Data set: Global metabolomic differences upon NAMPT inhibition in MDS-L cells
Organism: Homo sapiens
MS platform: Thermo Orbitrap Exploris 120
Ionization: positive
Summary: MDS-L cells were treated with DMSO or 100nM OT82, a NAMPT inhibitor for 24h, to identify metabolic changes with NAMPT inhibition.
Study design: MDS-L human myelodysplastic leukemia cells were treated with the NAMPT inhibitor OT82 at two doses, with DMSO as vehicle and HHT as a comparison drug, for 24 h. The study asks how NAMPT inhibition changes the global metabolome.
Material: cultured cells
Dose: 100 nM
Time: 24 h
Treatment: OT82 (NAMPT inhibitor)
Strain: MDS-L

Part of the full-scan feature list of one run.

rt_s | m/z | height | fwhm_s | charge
206 | 152.118 | 4.0e4 | 2 | -
206 | 154.134 | 3.6e4 | 3 | -
206 | 169.145 | 3.5e4 | 3 | -
206 | 110.522 | 2.7e4 | 1 | -
206 | 202.109 | 3.4e4 | 1 | -
206 | 167.093 | 3.3e4 | 1 | -
206 | 174.090 | 3.2e4 | 2 | -
206 | 166.134 | 2.6e4 | 2 | -
207 | 659.267 | 5.1e4 | 3 | 1
207 | 621.311 | 1.6e5 | 3 | 1
207 | 684.319 | 1.1e5 | 3 | 1
207 | 711.281 | 3.8e4 | 3 | 1
207 | 638.338 | 2.4e5 | 3 | 1
207 | 694.400 | 9.8e4 | 3 | 1
207 | 97.076 | 7.7e4 | 1 | -
207 | 664.353 | 2.7e4 | 2 | -
208 | 85.076 | 4.3e5 | 1 | -
208 | 83.061 | 2.6e5 | 1 | -
208 | 99.055 | 2.4e5 | 1 | -
208 | 95.061 | 3.4e4 | 1 | -
208 | 612.181 | 1.9e5 | 14 | -
209 | 641.213 | 3.7e4 | 11 | -
209 | 87.092 | 4.4e5 | 2 | -
209 | 611.185 | 2.9e5 | 14 | -
209 | 111.092 | 1.9e5 | 1 | -
209 | 112.087 | 1.3e5 | 2 | -
209 | 95.061 | 7.6e4 | 2 | -
209 | 105.954 | 4.8e4 | 4 | -
209 | 139.123 | 2.9e4 | 2 | -
209 | 614.179 | 2.8e4 | 12 | -
209 | 96.056 | 2.6e4 | 2 | -
210 | 560.502 | 4.6e4 | 12 | -
210 | 163.098 | 1.3e5 | 1 | -
210 | 613.182 | 7.7e4 | 14 | -
210 | 179.093 | 4.5e4 | 2 | -
210 | 161.082 | 4.5e4 | 1 | -
210 | 160.074 | 2.7e4 | 2 | -
210 | 640.213 | 8.2e4 | 14 | -
210 | 560.093 | 2.6e4 | 6 | -
211 | 179.129 | 2.9e4 | 3 | -
211 | 638.216 | 2.4e5 | 13 | 1
211 | 540.159 | 2.2e5 | 8 | 1
211 | 145.170 | 1.9e5 | 8 | -
211 | 557.095 | 1.6e5 | 8 | 1
211 | 519.139 | 1.2e5 | 7 | -
211 | 103.956 | 9.0e4 | 10 | -
211 | 521.136 | 3.6e4 | 5 | 1
211 | 615.140 | 2.8e4 | 10 | 1
211 | 299.062 | 2.6e4 | 10 | -
212 | 128.118 | 4.4e5 | 2 | -
212 | 111.092 | 2.6e5 | 1 | 1
212 | 126.103 | 2.6e5 | 2 | -
212 | 123.079 | 2.2e5 | 2 | -
212 | 140.082 | 2.1e5 | 2 | -
212 | 112.087 | 1.9e5 | 1 | -
212 | 97.076 | 1.8e5 | 2 | -
212 | 113.107 | 1.8e5 | 1 | -
212 | 163.098 | 1.5e5 | 1 | 1
212 | 99.092 | 1.3e5 | 2 | -
212 | 153.113 | 1.2e5 | 1 | -
212 | 110.071 | 1.2e5 | 1 | -
212 | 107.061 | 1.1e5 | 2 | -
212 | 70.065 | 1.1e5 | 2 | -
212 | 122.071 | 9.5e4 | 2 | -
212 | 96.068 | 9.3e4 | 2 | -
212 | 95.061 | 8.8e4 | 2 | -
212 | 125.107 | 8.4e4 | 2 | -
212 | 155.129 | 8.3e4 | 1 | -
212 | 114.103 | 8.0e4 | 2 | -
212 | 138.103 | 7.9e4 | 2 | -
212 | 72.081 | 7.9e4 | 1 | -
212 | 140.118 | 7.3e4 | 2 | -
212 | 167.129 | 6.8e4 | 3 | -
212 | 108.068 | 6.8e4 | 1 | -
212 | 568.192 | 6.1e4 | 9 | -
212 | 149.082 | 6.0e4 | 1 | -
212 | 136.087 | 6.0e4 | 6 | -
212 | 101.035 | 5.9e4 | 3 | -
212 | 101.108 | 5.8e4 | 4 | -
212 | 142.134 | 5.7e4 | 2 | -
212 | 152.118 | 5.2e4 | 1 | -
212 | 82.053 | 5.1e4 | 1 | -
212 | 169.145 | 5.0e4 | 1 | -
212 | 151.098 | 4.9e4 | 3 | -
212 | 121.064 | 4.4e4 | 2 | -
212 | 176.106 | 4.3e4 | 6 | -
212 | 520.139 | 4.2e4 | 9 | -
212 | 109.076 | 4.2e4 | 3 | -
212 | 154.134 | 3.8e4 | 2 | -
212 | 131.082 | 3.7e4 | 2 | -
212 | 174.090 | 3.6e4 | 2 | -
212 | 202.109 | 3.4e4 | 4 | -
212 | 167.093 | 3.3e4 | 6 | -
212 | 127.123 | 3.1e4 | 2 | -
212 | 181.145 | 3.1e4 | 4 | -
212 | 139.123 | 2.8e4 | 2 | -
212 | 166.134 | 2.6e4 | 4 | -
212 | 98.071 | 2.8e5 | 1 | -
212 | 125.071 | 6.6e4 | 1 | -
212 | 84.081 | 4.0e4 | 2 | -
212 | 135.079 | 3.7e4 | 1 | -
212 | 120.056 | 3.1e4 | 1 | -
212 | 148.087 | 3.1e4 | 4 | -
212 | 74.060 | 2.8e4 | 3 | -
212 | 100.040 | 2.6e4 | 3 | -
213 | 559.092 | 5.6e4 | 7 | -
213 | 310.311 | 5.7e4 | 2 | 1
214 | 110.522 | 3.0e4 | 9 | -
214 | 103.956 | 8.0e4 | 1 | -
215 | 299.110 | 3.2e4 | 69 | -
215 | 804.264 | 2.7e4 | 5 | -
216 | 103.956 | 9.5e4 | 1 | -
216 | 79.029 | 1.1e5 | 26 | -
216 | 781.188 | 9.2e4 | 4 | 1
217 | 85.076 | 4.6e5 | 1 | -
217 | 83.061 | 4.2e5 | 1 | -
217 | 163.098 | 1.4e5 | 2 | -
217 | 97.076 | 7.9e4 | 1 | -
217 | 95.061 | 7.7e4 | 1 | -
217 | 107.061 | 7.2e4 | 1 | -
217 | 179.093 | 6.2e4 | 2 | -
217 | 176.106 | 4.4e4 | 2 | -
217 | 155.129 | 4.3e4 | 2 | -
217 | 149.082 | 4.2e4 | 2 | -
217 | 82.053 | 4.2e4 | 1 | -
217 | 161.082 | 3.8e4 | 2 | -
217 | 167.129 | 3.6e4 | 2 | -
217 | 160.074 | 3.0e4 | 2 | -
217 | 111.092 | 6.2e4 | 1 | -
217 | 805.265 | 2.6e4 | 4 | 1
217 | 103.956 | 8.5e4 | 2 | -
219 | 83.061 | 4.2e5 | 1 | -
219 | 87.092 | 3.0e5 | 4 | -
219 | 128.118 | 2.3e5 | 5 | 1
219 | 126.103 | 1.3e5 | 5 | -
219 | 112.087 | 1.0e5 | 5 | -
219 | 107.061 | 7.8e4 | 1 | -
219 | 95.061 | 6.4e4 | 2 | -
219 | 99.092 | 5.6e4 | 5 | -
219 | 155.129 | 4.5e4 | 2 | -
219 | 179.093 | 4.2e4 | 2 | -
219 | 101.035 | 4.2e4 | 1 | -
219 | 202.109 | 2.9e4 | 2 | -
219 | 131.082 | 2.6e4 | 6 | -
220 | 113.071 | 4.8e5 | 5 | -
220 | 123.079 | 1.7e5 | 5 | -
220 | 111.092 | 1.2e5 | 2 | -
220 | 138.103 | 4.3e4 | 5 | -
220 | 125.107 | 3.8e4 | 4 | -
220 | 101.108 | 3.5e4 | 4 | -
220 | 140.118 | 3.5e4 | 5 | -
220 | 109.076 | 3.2e4 | 6 | -
221 | 685.436 | 2.2e5 | 11 | 1
221 | 680.481 | 3.9e4 | 7 | -
221 | 70.065 | 5.2e4 | 4 | -
221 | 663.454 | 3.6e4 | 7 | -
221 | 736.544 | 3.1e4 | 10 | -
222 | 179.129 | 2.6e4 | 3 | -
222 | 167.093 | 2.9e4 | 2 | -
222 | 135.079 | 2.6e4 | 6 | -
223 | 97.076 | 1.4e5 | 2 | -
223 | 98.071 | 7.7e4 | 5 | -
223 | 96.068 | 5.8e4 | 5 | -
223 | 136.087 | 4.6e4 | 2 | -
223 | 149.082 | 4.0e4 | 3 | -
223 | 120.056 | 3.1e4 | 4 | -
223 | 687.443 | 2.9e4 | 8 | -
223 | 103.956 | 9.7e4 | 5 | -
223 | 122.071 | 6.1e4 | 5 | -
223 | 179.093 | 6.3e4 | 3 | -
223 | 161.082 | 4.1e4 | 4 | -
223 | 176.106 | 4.0e4 | 4 | -
223 | 110.522 | 3.6e4 | 5 | -
223 | 160.074 | 3.5e4 | 4 | -
224 | 481.254 | 4.2e4 | 3 | -
224 | 436.342 | 2.2e5 | 3 | 1
224 | 803.544 | 2.0e5 | 3 | -
224 | 454.293 | 8.3e4 | 3 | 1
225 | 83.061 | 4.2e5 | 2 | -
225 | 99.055 | 2.9e5 | 2 | -
225 | 103.956 | 1.3e5 | 2 | -
225 | 515.892 | 4.4e4 | 2 | -
225 | 243.942 | 1.5e5 | 2 | -
225 | 174.128 | 1.4e5 | 31 | -
225 | 447.904 | 7.5e4 | 2 | -
225 | 107.967 | 7.4e4 | 2 | -
225 | 270.978 | 4.0e4 | 7 | -
225 | 311.929 | 3.8e4 | 3 | -
225 | 114.128 | 3.7e4 | 5 | -
225 | 175.954 | 3.0e4 | 2 | -
225 | 326.877 | 2.7e5 | 2 | -
225 | 393.298 | 1.6e5 | 3 | 1
225 | 804.549 | 1.1e5 | 4 | -
225 | 298.882 | 8.0e4 | 2 | -
225 | 666.815 | 7.0e4 | 3 | -
225 | 379.917 | 6.7e4 | 2 | -
225 | 305.157 | 5.8e4 | 3 | -
225 | 229.141 | 4.8e4 | 31 | -
225 | 583.879 | 3.7e4 | 2 | -
226 | 448.291 | 3.8e5 | 11 | 1
226 | 252.876 | 3.1e5 | 2 | -
226 | 320.864 | 3.1e5 | 1 | 1
226 | 388.851 | 2.8e5 | 2 | -
226 | 162.907 | 2.5e5 | 2 | -
226 | 456.839 | 2.4e5 | 2 | -
226 | 184.889 | 2.4e5 | 2 | -
226 | 75.100 | 1.8e5 | 3 | -
226 | 524.826 | 1.7e5 | 2 | -
226 | 530.839 | 1.7e5 | 2 | 1
226 | 462.852 | 1.6e5 | 2 | -
226 | 592.814 | 1.5e5 | 2 | -
226 | 105.043 | 8.9e4 | 2 | -
226 | 728.789 | 8.2e4 | 2 | -
226 | 598.827 | 7.6e4 | 2 | -
226 | 796.776 | 6.1e4 | 1 | -
226 | 734.802 | 5.1e4 | 2 | -
226 | 802.790 | 5.0e4 | 1 | -
226 | 230.895 | 4.7e4 | 1 | -
226 | 349.183 | 3.9e4 | 2 | -
226 | 708.803 | 3.2e4 | 2 | -
226 | 870.776 | 3.1e4 | 2 | -
226 | 918.542 | 3.1e4 | 2 | -
226 | 394.864 | 3.0e4 | 1 | -
226 | 253.877 | 2.7e4 | 1 | -
226 | 472.902 | 3.8e5 | 2 | 1
226 | 88.076 | 1.4e5 | 6 | -
226 | 660.802 | 1.1e5 | 2 | -
226 | 365.193 | 6.2e4 | 2 | -
226 | 383.204 | 4.9e4 | 2 | -
226 | 762.820 | 4.4e4 | 1 | -
226 | 864.763 | 4.0e4 | 1 | -
226 | 240.181 | 3.0e4 | 2 | -
226 | 216.923 | 4.9e5 | 3 | -
226 | 906.826 | 4.7e5 | 1 | -
226 | 101.071 | 3.1e5 | 1 | -
226 | 420.885 | 3.0e5 | 2 | -
226 | 488.873 | 2.8e5 | 2 | -
226 | 352.898 | 2.3e5 | 2 | -
226 | 556.860 | 2.1e5 | 1 | -
226 | 940.820 | 2.1e5 | 1 | -
226 | 123.079 | 2.1e5 | 1 | -
226 | 804.845 | 2.1e5 | 1 | -
226 | 872.833 | 2.0e5 | 1 | -
226 | 744.852 | 2.0e5 | 2 | -
226 | 163.098 | 1.7e5 | 2 | -
226 | 974.814 | 1.7e5 | 1 | -
226 | 624.848 | 1.6e5 | 1 | -
226 | 97.076 | 1.5e5 | 1 | -
226 | 676.865 | 1.5e5 | 2 | -
226 | 880.827 | 1.3e5 | 1 | -
226 | 760.823 | 1.3e5 | 1 | -
226 | 490.869 | 1.1e5 | 1 | -
226 | 422.882 | 1.0e5 | 2 | -
226 | 850.555 | 7.5e4 | 2 | 1
226 | 793.544 | 7.5e4 | 1 | -
226 | 354.895 | 6.9e4 | 1 | -
226 | 873.334 | 6.6e4 | 1 | -
226 | 558.857 | 6.3e4 | 1 | -
226 | 750.544 | 6.2e4 | 1 | -
226 | 757.851 | 6.2e4 | 1 | -
226 | 812.839 | 6.0e4 | 1 | -
226 | 746.510 | 6.0e4 | 2 | -
226 | 784.576 | 5.9e4 | 1 | -
226 | 694.832 | 5.7e4 | 1 | -
226 | 839.340 | 5.6e4 | 1 | -
226 | 927.821 | 5.0e4 | 1 | -
226 | 767.541 | 5.0e4 | 1 | -
226 | 752.559 | 4.9e4 | 1 | -
226 | 626.844 | 4.5e4 | 1 | -
226 | 788.521 | 4.0e4 | 2 | -
226 | 774.542 | 4.0e4 | 1 | -
226 | 772.526 | 3.8e4 | 1 | 3
226 | 832.585 | 3.8e4 | 1 | -
226 | 598.848 | 3.5e4 | 2 | -
226 | 352.793 | 3.2e4 | 1 | -
226 | 791.539 | 3.2e4 | 2 | -
226 | 267.978 | 2.6e4 | 2 | -
227 | 782.569 | 4.8e5 | 4 | -
227 | 118.123 | 4.0e5 | 2 | -
227 | 194.118 | 3.2e5 | 1 | -
227 | 725.557 | 3.1e5 | 2 | 1
227 | 248.164 | 2.8e5 | 1 | -
227 | 289.177 | 2.6e5 | 1 | -
227 | 88.112 | 2.2e5 | 3 | -
227 | 172.094 | 2.2e5 | 1 | -
227 | 808.585 | 2.1e5 | 4 | -
227 | 370.355 | 1.8e5 | 4 | -
227 | 69.045 | 1.7e5 | 24 | -
227 | 754.537 | 1.7e5 | 2 | 1
227 | 780.553 | 1.6e5 | 2 | 1
227 | 86.097 | 1.0e5 | 2 | -
227 | 768.554 | 9.9e4 | 2 | -
227 | 115.123 | 9.4e4 | 2 | -
227 | 589.853 | 7.6e4 | 1 | -
227 | 104.107 | 6.3e4 | 1 | -
227 | 106.086 | 6.1e4 | 1 | -
227 | 315.168 | 5.3e4 | 1 | -
227 | 405.239 | 4.8e4 | 1 | -
227 | 822.524 | 4.4e4 | 2 | -
227 | 582.863 | 4.0e4 | 1 | -
227 | 752.520 | 3.4e4 | 1 | -
227 | 165.113 | 4.1e5 | 2 | -
227 | 123.964 | 3.9e5 | 3 | -
227 | 330.204 | 3.5e5 | 1 | -
227 | 312.193 | 3.5e5 | 1 | -
227 | 353.220 | 3.3e5 | 1 | -
227 | 103.956 | 2.8e5 | 2 | -
227 | 350.115 | 2.7e5 | 1 | -
227 | 206.140 | 2.2e5 | 1 | -
227 | 158.154 | 1.8e5 | 1 | -
227 | 440.869 | 1.1e5 | 2 | -
227 | 429.240 | 8.3e4 | 4 | -
227 | 386.838 | 4.7e5 | 1 | -
227 | 359.878 | 4.2e5 | 1 | -
227 | 128.144 | 3.4e5 | 2 | -
227 | 136.062 | 1.6e5 | 3 | -
227 | 209.946 | 1.6e5 | 3 | -
227 | 118.086 | 4.9e5 | 1 | -
227 | 114.518 | 4.7e5 | 1 | -
227 | 306.917 | 4.3e5 | 1 | -
227 | 224.989 | 4.0e5 | 7 | -
227 | 295.882 | 3.6e5 | 1 | -
227 | 336.908 | 3.2e5 | 1 | -
227 | 304.922 | 3.2e5 | 1 | -
227 | 93.503 | 3.1e5 | 2 | -
227 | 210.012 | 2.6e5 | 1 | -
227 | 147.952 | 2.4e5 | 1 | -
227 | 315.929 | 2.2e5 | 2 | -
227 | 357.877 | 1.9e5 | 2 | -
227 | 271.106 | 1.6e5 | 2 | -
228 | 133.031 | 4.9e5 | 2 | -
228 | 92.005 | 4.4e5 | 2 | -
228 | 273.917 | 4.3e5 | 1 | -
228 | 160.984 | 4.1e5 | 2 | -
228 | 124.964 | 3.8e5 | 2 | -
228 | 88.004 | 3.8e5 | 2 | -
228 | 102.553 | 3.7e5 | 1 | -
228 | 119.957 | 3.7e5 | 1 | -
228 | 106.520 | 3.7e5 | 3 | -
228 | 157.974 | 3.6e5 | 4 | -
228 | 290.887 | 3.6e5 | 1 | -
228 | 333.914 | 3.5e5 | 1 | -
228 | 169.984 | 3.4e5 | 2 | -
228 | 482.720 | 3.3e5 | 1 | -
228 | 100.957 | 3.1e5 | 1 | -
228 | 304.916 | 3.1e5 | 1 | -
228 | 152.047 | 3.0e5 | 2 | -
228 | 331.914 | 2.9e5 | 1 | -
228 | 128.019 | 2.9e5 | 2 | -
228 | 255.939 | 2.8e5 | 1 | -
228 | 133.030 | 2.8e5 | 2 | -
228 | 131.034 | 2.7e5 | 1 | -
228 | 126.536 | 2.5e5 | 1 | -
228 | 733.558 | 2.2e5 | 4 | -
228 | 84.081 | 2.2e5 | 4 | -
228 | 202.001 | 2.2e5 | 1 | -
228 | 162.967 | 2.1e5 | 1 | -
228 | 174.957 | 2.1e5 | 2 | -
228 | 187.995 | 1.7e5 | 1 | -
228 | 127.039 | 1.7e5 | 2 | -
228 | 504.345 | 1.3e5 | 1 | -
228 | 305.900 | 4.9e5 | 2 | -
228 | 114.558 | 4.7e5 | 2 | -
228 | 134.530 | 4.5e5 | 1 | -
228 | 224.012 | 4.2e5 | 3 | -
228 | 758.570 | 4.2e5 | 4 | 1
228 | 393.740 | 4.2e5 | 4 | -
228 | 354.932 | 4.1e5 | 3 | -
228 | 158.972 | 3.8e5 | 1 | -
228 | 114.526 | 3.7e5 | 1 | -
228 | 104.031 | 3.5e5 | 4 | -
228 | 421.278 | 3.5e5 | 1 | -
228 | 135.970 | 3.5e5 | 1 | -
228 | 154.486 | 3.4e5 | 1 | -
228 | 309.895 | 3.4e5 | 2 | -
228 | 371.766 | 3.1e5 | 1 | -
228 | 102.533 | 3.0e5 | 2 | -
228 | 96.515 | 3.0e5 | 8 | -
228 | 783.573 | 2.9e5 | 4 | -
228 | 213.010 | 2.9e5 | 1 | -
228 | 450.727 | 2.8e5 | 2 | -
228 | 120.030 | 2.7e5 | 2 | -
228 | 379.251 | 2.5e5 | 4 | -
228 | 74.531 | 2.4e5 | 2 | -
228 | 129.536 | 2.4e5 | 6 | -
228 | 139.018 | 2.3e5 | 1 | -
228 | 83.039 | 2.2e5 | 2 | -
228 | 399.265 | 2.2e5 | 1 | -
228 | 327.919 | 2.2e5 | 1 | -
228 | 326.920 | 2.2e5 | 1 | -
228 | 217.105 | 2.0e5 | 7 | -
228 | 407.825 | 1.9e5 | 1 | -
228 | 744.556 | 1.8e5 | 2 | -
228 | 113.515 | 1.7e5 | 1 | -
228 | 704.524 | 1.4e5 | 2 | -
228 | 184.485 | 4.8e5 | 2 | -
228 | 79.018 | 4.1e5 | 2 | -
228 | 142.962 | 4.1e5 | 3 | -
228 | 352.291 | 4.0e5 | 3 | -
228 | 418.748 | 4.0e5 | 2 | -
